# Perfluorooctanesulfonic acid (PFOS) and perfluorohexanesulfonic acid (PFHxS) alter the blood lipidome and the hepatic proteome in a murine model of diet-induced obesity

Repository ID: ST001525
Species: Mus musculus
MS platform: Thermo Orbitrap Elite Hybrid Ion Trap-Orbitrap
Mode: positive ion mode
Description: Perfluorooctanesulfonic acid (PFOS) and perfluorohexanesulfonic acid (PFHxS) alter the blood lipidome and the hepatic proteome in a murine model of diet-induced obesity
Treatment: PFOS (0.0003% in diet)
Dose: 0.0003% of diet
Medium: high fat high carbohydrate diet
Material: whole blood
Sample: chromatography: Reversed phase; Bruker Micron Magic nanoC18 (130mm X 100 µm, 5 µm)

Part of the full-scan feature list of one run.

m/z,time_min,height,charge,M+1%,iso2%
605.549,45.17,2.9e3,-,-,-
763.603,45.17,2.6e3,-,-,-
545.096,45.17,2.5e3,-,-,-
467.409,45.17,2.4e3,-,-,-
670.154,45.17,2.4e3,-,-,-
653.549,45.17,2.2e3,-,-,-
836.216,45.17,1.9e3,-,-,-
1062.230,45.24,2.5e3,-,-,-
841.173,45.24,2.2e3,-,-,-
703.573,45.24,2.2e3,-,-,-
1061.229,45.24,2.1e3,-,-,-
552.506,45.24,2.0e3,-,-,-
423.363,45.24,1.9e3,-,-,-
506.360,45.24,1.6e3,-,-,-
641.624,45.31,4.4e3,-,-,-
778.210,45.31,3.1e3,-,-,-
522.597,45.31,2.2e3,-,-,-
674.557,45.39,2.4e3,-,-,-
467.372,45.53,4.4e3,-,-,-
443.104,45.53,3.4e3,-,-,-
519.524,45.53,2.8e3,-,-,-
383.243,45.53,2.7e3,-,-,-
389.342,45.53,2.4e3,-,-,-
656.121,45.53,2.3e3,-,-,-
399.326,45.60,2.5e3,-,-,-
625.037,45.74,7.1e3,-,-,-
639.071,45.74,7.1e3,-,-,-
699.057,45.74,7.0e3,-,-,-
771.078,45.74,6.7e3,-,-,-
661.464,45.74,6.2e3,-,-,-
361.031,45.74,6.0e3,-,-,-
753.612,45.74,5.8e3,-,-,-
663.453,45.74,5.8e3,-,-,-
506.088,45.81,7.0e3,-,-,-
447.346,45.81,6.8e3,-,-,-
607.565,45.81,6.3e3,-,-,-
507.084,45.81,5.6e3,-,-,-
360.323,45.81,4.4e3,-,-,-
369.429,45.81,3.9e3,-,-,-
439.378,45.81,3.8e3,-,-,-
355.339,45.81,3.8e3,-,-,-
375.102,45.81,3.8e3,-,-,-
621.635,45.81,3.5e3,-,-,-
559.516,45.81,3.1e3,-,-,-
403.391,45.81,3.1e3,-,-,-
617.117,45.81,2.9e3,-,-,-
427.924,45.88,6.4e3,-,-,-
367.336,45.88,5.8e3,-,-,-
399.399,45.88,5.5e3,-,-,-
521.455,45.88,4.7e3,-,-,-
627.533,45.88,4.4e3,-,-,-
541.120,45.88,2.7e3,-,-,-
449.121,46.16,2.4e3,-,-,-
419.038,46.16,2.2e3,-,-,-
354.631,46.16,1.7e3,-,-,-
397.383,46.23,2.7e3,-,-,-
355.466,46.23,2.3e3,-,-,-
385.347,46.23,1.6e3,-,-,-
429.791,46.37,2.1e3,-,-,-
551.521,46.37,1.7e3,-,-,-
428.605,46.37,1.6e3,-,-,-
355.598,46.37,1.3e3,-,-,-
609.598,46.44,4.2e3,1,60,-
693.152,46.44,4.1e3,-,-,-
860.181,46.44,3.1e3,-,-,-
429.528,46.44,3.1e3,-,-,-
1054.294,46.44,2.5e3,-,-,-
1172.254,46.44,2.1e3,-,-,-
429.561,46.51,2.4e3,-,-,-
399.038,46.51,1.9e3,-,-,-
428.679,46.57,1.5e3,-,-,-
429.438,46.63,4.3e3,-,-,-
429.651,46.63,3.5e3,-,-,-
354.806,46.63,2.9e3,-,-,-
414.270,46.71,4.9e3,-,-,-
391.284,46.71,2.6e3,-,-,-
428.710,46.71,1.8e3,-,-,-
428.695,46.71,1.8e3,-,-,-
360.066,46.77,3.7e3,-,-,-
404.979,46.77,2.3e3,-,-,-
428.621,46.77,2.0e3,-,-,-
429.602,46.85,2.3e3,-,-,-
428.524,46.85,1.8e3,-,-,-
384.042,46.92,2.8e3,-,-,-
778.029,46.92,2.3e3,-,-,-
552.020,46.92,2.1e3,-,-,-
429.616,47.05,3.4e3,-,-,-
429.503,47.05,2.6e3,-,-,-
1026.214,47.05,1.9e3,-,-,-
354.683,47.05,1.6e3,-,-,-
450.096,47.05,1.4e3,-,-,-
428.564,47.13,3.5e3,-,-,-
383.044,47.13,3.3e3,-,-,-
428.454,47.13,2.6e3,-,-,-
428.475,47.20,3.4e3,-,-,-
414.057,47.20,3.3e3,-,-,-
429.570,47.20,2.9e3,-,-,-
953.214,47.20,2.8e3,-,-,-
354.609,47.20,2.6e3,-,-,-
429.594,47.20,2.4e3,-,-,-
428.575,47.20,1.9e3,-,-,-
687.183,47.27,6.2e3,-,-,-
708.197,47.27,4.5e3,-,-,-
428.614,47.27,3.9e3,-,-,-
428.668,47.27,3.3e3,-,-,-
399.039,47.27,3.1e3,-,-,-
361.060,47.27,2.6e3,-,-,-
429.558,47.27,2.6e3,-,-,-
429.693,47.27,2.2e3,-,-,-
355.512,47.27,2.2e3,-,-,-
366.013,47.27,2.1e3,-,-,-
429.540,47.27,2.0e3,-,-,-
397.117,47.27,1.9e3,-,-,-
355.350,47.27,1.4e3,-,-,-
723.140,47.33,6.1e3,1,71,-
354.192,47.33,5.2e3,-,-,-
358.048,47.33,4.7e3,-,-,-
429.667,47.33,3.8e3,-,-,-
435.086,47.33,3.6e3,-,-,-
369.429,47.33,2.7e3,-,-,-
428.438,47.33,2.5e3,-,-,-
420.031,47.33,2.4e3,-,-,-
429.608,47.33,2.3e3,-,-,-
368.303,47.33,2.1e3,-,-,-
803.159,47.33,2.1e3,-,-,-
1408.364,47.33,2.0e3,-,-,-
428.738,47.40,4.3e3,-,-,-
354.807,47.40,3.4e3,-,-,-
429.630,47.40,2.6e3,-,-,-
428.591,47.46,2.5e3,-,-,-
429.712,47.46,2.3e3,-,-,-
355.535,47.46,2.2e3,-,-,-
355.523,47.46,1.7e3,-,-,-
429.701,47.53,2.9e3,-,-,-
429.686,47.53,2.5e3,-,-,-
428.686,47.53,2.4e3,-,-,-
429.520,47.53,2.0e3,-,-,-
462.948,47.60,3.0e3,-,-,-
439.378,47.60,2.6e3,-,-,-
367.299,47.67,6.2e3,-,-,-
552.019,47.82,1.9e3,-,-,-
767.134,47.89,3.2e3,-,-,-
429.485,47.89,2.0e3,-,-,-
821.552,47.96,6.1e3,-,-,-
433.046,47.96,5.8e3,-,-,-
639.071,47.96,5.0e3,-,-,-
843.566,47.96,4.6e3,2,116,-
714.108,47.96,4.6e3,-,-,-
1173.253,47.96,4.5e3,-,-,-
1100.253,47.96,4.3e3,-,-,-
800.041,47.96,4.2e3,-,-,-
1225.339,47.96,4.1e3,-,-,-
1409.364,47.96,3.7e3,-,-,-
1083.257,47.96,3.6e3,-,-,-
771.077,47.96,3.6e3,-,-,-
565.053,47.96,3.2e3,-,-,-
618.118,47.96,3.1e3,-,-,-
525.374,47.96,3.0e3,-,-,-
1128.313,47.96,2.9e3,-,-,-
673.554,47.96,2.8e3,-,-,-
839.174,47.96,2.7e3,-,-,-
414.057,48.03,3.0e3,-,-,-
580.537,48.03,2.0e3,-,-,-
768.552,48.10,6.6e3,1,52,-
609.599,48.10,6.0e3,-,-,-
853.227,48.10,5.0e3,1,84,-
1339.339,48.10,4.6e3,-,-,-
1045.261,48.10,3.7e3,-,-,-
544.323,48.10,3.3e3,-,-,-
693.154,48.10,3.3e3,-,-,-
730.140,48.10,2.9e3,-,-,-
703.574,48.10,2.9e3,-,-,-
419.038,48.10,2.4e3,-,-,-
551.631,48.10,2.2e3,-,-,-
1230.297,48.16,7.2e3,-,-,-
787.127,48.16,5.1e3,-,-,-
822.054,48.16,5.0e3,-,-,-
812.615,48.16,4.0e3,-,-,-
859.149,48.16,3.9e3,-,-,-
736.574,48.16,3.9e3,-,-,-
671.152,48.16,3.8e3,-,-,-
991.208,48.16,3.7e3,-,-,-
865.579,48.16,3.7e3,2,114,-
1058.273,48.16,3.5e3,-,-,-
605.549,48.16,3.4e3,-,-,-
1304.314,48.16,3.2e3,-,-,-
647.572,48.16,3.1e3,-,-,-
1375.335,48.16,3.1e3,-,-,-
673.590,48.16,2.5e3,-,-,-
523.471,48.30,3.3e3,-,-,-
521.380,48.30,2.8e3,-,-,-
595.583,48.37,6.6e3,-,-,-
860.182,48.37,6.1e3,-,-,-
428.388,48.37,2.8e3,-,-,-
383.367,48.37,2.7e3,-,-,-
429.790,48.37,2.6e3,-,-,-
495.441,48.37,2.5e3,-,-,-
579.551,48.44,3.5e3,-,-,-
429.562,48.44,1.7e3,-,-,-
404.961,48.51,6.3e3,-,-,-
